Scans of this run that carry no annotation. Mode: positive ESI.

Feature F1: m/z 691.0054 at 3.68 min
98.073 211
112.100 261
113.109 328
141.101 205
263.919 139
283.967 272
293.109 355
305.960 233
338.969 200
344.000 144
347.020 366
438.001 183
446.017 155
494.011 216
499.020 183
601.050 194
613.922 166
630.140 178
645.016 178
647.026 999
647.258 178
648.009 350

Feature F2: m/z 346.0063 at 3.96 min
97.071 168
99.085 47
99.983 35
101.966 55
102.964 44
109.954 45
111.085 99
112.103 379
113.131 40
115.971 44
127.972 38
128.947 39
131.004 39
143.078 43
143.987 37
258.027 87
259.019 46
284.032 36
300.848 36
302.018 999
303.028 71
346.001 130

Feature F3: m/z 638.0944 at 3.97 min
114.053 110
132.064 153
160.055 55
293.098 999
294.097 144
347.016 95

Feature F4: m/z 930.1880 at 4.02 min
120.984 310
143.140 114
293.084 999
294.090 136
295.084 340
298.753 288
315.060 53
347.013 98
638.084 348
639.104 469
639.380 76
639.880 114
640.092 257
641.157 204
763.238 197

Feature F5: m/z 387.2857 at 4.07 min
87.064 439
91.052 899
97.059 899
109.075 999
269.090 799
335.009 679
350.095 619

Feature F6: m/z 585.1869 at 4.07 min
102.061 36
114.061 100
132.069 138
133.061 49
160.051 50
292.811 35
292.994 41
293.093 999
294.102 118
295.091 42
337.055 47
350.067 40
427.920 61
434.660 38
475.460 56

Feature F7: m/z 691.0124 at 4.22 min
98.073 185
113.104 140
142.019 145
257.114 131
270.959 167
273.970 208
282.064 154
330.982 208
346.999 167
348.019 122
349.004 407
384.944 158
395.966 163
399.095 136
426.952 230
602.063 154
604.018 181
630.033 158
633.997 149
645.027 163
647.024 999
648.048 267

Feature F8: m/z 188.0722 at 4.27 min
91.075 98
99.088 288
102.044 424
115.049 802
116.048 379
117.055 613
118.060 999
119.061 250
146.044 416
170.925 68
177.995 348
178.860 114

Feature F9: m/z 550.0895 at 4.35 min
99.086 240
118.053 219
146.061 554
156.089 280
159.095 240
170.060 260
205.095 192
302.016 931
343.996 226
345.026 280
345.747 116
346.003 958
347.014 999
347.663 171
359.168 294
362.802 150
364.016 287
374.074 226
400.066 198
462.027 198
480.841 294
531.918 212

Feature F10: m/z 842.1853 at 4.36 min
113.102 130
114.051 178
115.104 82
132.060 65
286.020 130
293.094 999
293.252 62
293.891 41
338.911 103
346.024 192
347.016 168
525.561 48
542.161 96
620.998 123
638.117 110
638.534 58
639.092 127
640.080 116
641.118 127
692.041 140
734.962 123
754.919 120

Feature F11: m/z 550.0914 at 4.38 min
97.071 163
102.049 110
111.107 144
113.111 232
115.999 152
118.059 194
146.065 467
157.000 198
183.935 148
188.064 125
232.806 125
269.917 137
284.978 80
302.014 855
303.030 156
345.107 125
346.014 999
346.999 304
350.004 99
392.208 103
457.892 133
548.510 148

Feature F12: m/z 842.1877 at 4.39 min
257.053 106
259.018 102
293.093 999
293.857 59
294.092 330
294.884 63
303.043 178
305.016 161
347.023 555
551.109 161
638.070 406
639.103 517
639.858 51
640.131 351
643.057 110
650.164 102
678.053 114
693.160 131
716.996 169
731.051 59
740.032 93
752.261 102

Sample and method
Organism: Homo sapiens
Acquired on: micrOTOF-Q II
Study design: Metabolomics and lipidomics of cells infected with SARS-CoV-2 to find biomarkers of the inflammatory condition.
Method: HPLC-MS, micrOTOF-Q II
Study: Study on the metabolomics and lipidomics approach of cells infected by SARS-CoV-2 virus (Brazil)
